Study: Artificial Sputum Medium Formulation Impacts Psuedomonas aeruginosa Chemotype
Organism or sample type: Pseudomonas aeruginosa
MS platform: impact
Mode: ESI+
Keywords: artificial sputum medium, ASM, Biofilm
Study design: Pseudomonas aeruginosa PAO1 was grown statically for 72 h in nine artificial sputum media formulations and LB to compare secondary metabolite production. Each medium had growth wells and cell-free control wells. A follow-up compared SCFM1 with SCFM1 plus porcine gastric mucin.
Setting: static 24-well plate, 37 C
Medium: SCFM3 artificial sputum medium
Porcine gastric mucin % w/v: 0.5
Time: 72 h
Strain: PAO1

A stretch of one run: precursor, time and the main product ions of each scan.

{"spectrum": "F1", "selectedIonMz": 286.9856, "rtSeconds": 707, "mzs": [244.172, 216.099, 202.085, 201.080, 200.083, 197.119, 189.077, 188.069, 186.055, 176.065, 175.063, 174.057, 172.120, 159.068, 155.057, 147.069, 146.059, 134.060, 124.077, 116.070, 116.052, 100.078], "intensities": [82, 83, 211, 69, 62, 61, 94, 165, 539, 131, 1000, 157, 80, 61, 82, 162, 130, 61, 80, 80, 152, 80]}

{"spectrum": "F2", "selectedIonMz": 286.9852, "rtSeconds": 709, "mzs": [285.301, 232.061, 210.078, 202.080, 189.078, 188.130, 188.062, 187.058, 186.095, 186.053, 177.070, 176.065, 175.063, 174.055, 172.079, 170.098, 167.072, 157.047, 155.108, 147.066, 144.046, 139.073, 124.089], "intensities": [141, 71, 111, 82, 203, 78, 104, 82, 73, 487, 97, 68, 1000, 104, 75, 77, 96, 89, 73, 78, 70, 70, 77]}

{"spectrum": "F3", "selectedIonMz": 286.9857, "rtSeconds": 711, "mzs": [245.165, 240.229, 210.081, 202.087, 201.084, 198.090, 189.078, 188.072, 187.058, 186.097, 186.054, 177.052, 175.063, 174.054, 160.078, 146.059], "intensities": [88, 82, 73, 172, 79, 90, 86, 290, 127, 120, 1000, 94, 639, 81, 94, 161]}

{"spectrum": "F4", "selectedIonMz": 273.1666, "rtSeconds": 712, "mzs": [273.166, 233.061, 232.061, 215.089, 212.963, 183.113, 175.107, 175.063, 172.033, 159.064, 149.060, 148.082, 131.059, 107.965], "intensities": [1000, 40, 237, 40, 42, 38, 38, 39, 39, 210, 46, 44, 47, 40]}

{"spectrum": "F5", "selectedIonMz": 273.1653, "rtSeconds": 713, "mzs": [273.164, 260.814, 232.059, 231.127, 227.121, 215.094, 202.086, 176.068, 172.074, 162.063, 159.071, 158.062], "intensities": [1000, 53, 284, 73, 45, 74, 78, 45, 43, 48, 185, 44]}

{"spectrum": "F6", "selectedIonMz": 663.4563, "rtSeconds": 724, "mzs": [663.457, 609.402, 608.399, 607.395, 553.341, 552.335, 551.330, 497.282, 496.272, 495.268, 440.207, 439.205, 383.139], "intensities": [175, 68, 236, 451, 47, 190, 588, 52, 251, 1000, 79, 205, 74]}

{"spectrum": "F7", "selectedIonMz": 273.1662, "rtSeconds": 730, "mzs": [273.166, 232.060, 186.049, 172.074, 159.069, 150.129, 145.991, 144.992], "intensities": [1000, 273, 58, 59, 97, 61, 66, 70]}

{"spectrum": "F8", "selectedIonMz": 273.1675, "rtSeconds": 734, "mzs": [273.166, 232.062, 191.107, 185.083, 159.070, 157.085, 151.066, 149.105, 144.992, 104.995], "intensities": [1000, 241, 45, 53, 44, 58, 51, 41, 42, 100]}

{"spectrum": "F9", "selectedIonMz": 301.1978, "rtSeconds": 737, "mzs": [301.198, 299.191, 255.153, 252.097, 198.121, 179.106, 168.075, 161.115, 160.068, 159.123, 117.069, 110.986, 101.060], "intensities": [1000, 51, 52, 51, 56, 79, 100, 74, 52, 88, 121, 54, 51]}

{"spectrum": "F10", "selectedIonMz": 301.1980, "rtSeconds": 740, "mzs": [301.198, 255.156, 240.239, 240.203, 228.091, 215.087, 197.118, 173.080, 159.113, 158.097, 150.096, 118.075, 117.071, 116.011, 105.069, 93.070], "intensities": [1000, 149, 64, 51, 47, 57, 61, 47, 53, 47, 58, 46, 50, 46, 92, 51]}

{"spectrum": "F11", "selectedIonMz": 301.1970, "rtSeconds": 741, "mzs": [301.198, 299.221, 245.115, 240.231, 232.082, 212.237, 186.058, 175.063, 156.054, 147.001, 109.102], "intensities": [1000, 47, 60, 53, 47, 47, 51, 53, 47, 50, 60]}

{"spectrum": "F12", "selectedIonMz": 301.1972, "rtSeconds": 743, "mzs": [301.197, 299.359, 299.178, 240.229, 197.115, 184.887, 175.065, 170.056, 159.133, 153.073, 147.113, 117.070, 85.063], "intensities": [1000, 54, 120, 87, 54, 83, 83, 52, 54, 58, 57, 74, 73]}

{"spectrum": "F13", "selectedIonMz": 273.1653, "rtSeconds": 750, "mzs": [273.164, 271.111, 239.134, 232.059, 232.021, 230.139, 215.127, 189.067, 176.065, 162.105, 160.067, 159.068, 145.014, 144.993, 144.040, 116.061], "intensities": [1000, 52, 46, 430, 49, 80, 52, 45, 62, 60, 45, 73, 73, 41, 41, 44]}

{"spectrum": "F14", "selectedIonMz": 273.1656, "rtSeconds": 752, "mzs": [273.166, 232.060, 193.039, 182.091, 144.991, 132.986], "intensities": [768, 1000, 47, 44, 149, 43]}

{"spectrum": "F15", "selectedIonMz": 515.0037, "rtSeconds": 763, "mzs": [268.996, 187.997, 186.993, 104.992], "intensities": [430, 41, 1000, 552]}

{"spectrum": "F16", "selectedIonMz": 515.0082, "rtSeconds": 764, "mzs": [268.998, 186.995, 104.992], "intensities": [440, 1000, 522]}

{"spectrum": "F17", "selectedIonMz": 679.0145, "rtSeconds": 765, "mzs": [433.005, 351.004, 270.004, 268.998, 186.995, 104.992], "intensities": [113, 67, 67, 1000, 428, 112]}

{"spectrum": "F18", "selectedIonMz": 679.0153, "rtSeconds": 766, "mzs": [433.007, 351.004, 270.002, 268.998, 186.995, 104.993], "intensities": [132, 47, 73, 1000, 522, 133]}

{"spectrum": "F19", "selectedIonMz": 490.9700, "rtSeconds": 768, "mzs": [270.002, 269.002, 246.955, 244.959, 188.003, 186.997, 164.032, 162.954, 162.052, 104.994, 80.950], "intensities": [47, 405, 60, 455, 55, 884, 178, 81, 179, 1000, 131]}

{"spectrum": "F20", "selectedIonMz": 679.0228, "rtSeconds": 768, "mzs": [433.011, 351.009, 270.006, 269.002, 188.001, 186.998, 104.994], "intensities": [107, 73, 48, 1000, 57, 530, 125]}

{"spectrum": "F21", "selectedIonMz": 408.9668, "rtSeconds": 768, "mzs": [269.001, 246.957, 244.957, 188.000, 186.998, 164.949, 164.032, 162.954, 162.051, 104.993, 80.949], "intensities": [114, 59, 187, 50, 858, 42, 141, 121, 181, 1000, 81]}

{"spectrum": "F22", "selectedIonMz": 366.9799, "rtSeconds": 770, "mzs": [365.232, 365.154, 365.111, 324.324, 284.976, 255.074, 238.115, 230.001, 223.098, 210.051, 203.057, 202.972, 201.008, 186.996, 181.084, 148.034, 136.130, 134.018, 120.968, 120.003, 106.997, 104.995], "intensities": [125, 136, 181, 309, 220, 136, 136, 116, 113, 125, 134, 760, 128, 460, 142, 116, 154, 148, 1000, 116, 148, 940]}

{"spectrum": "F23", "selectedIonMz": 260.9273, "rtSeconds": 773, "mzs": [189.073, 188.070, 186.052, 176.066, 175.099, 175.063, 162.056, 161.048, 158.062, 147.067, 146.061, 144.044, 136.080, 133.054, 111.042], "intensities": [210, 201, 125, 183, 71, 1000, 188, 83, 284, 193, 262, 73, 81, 142, 69]}
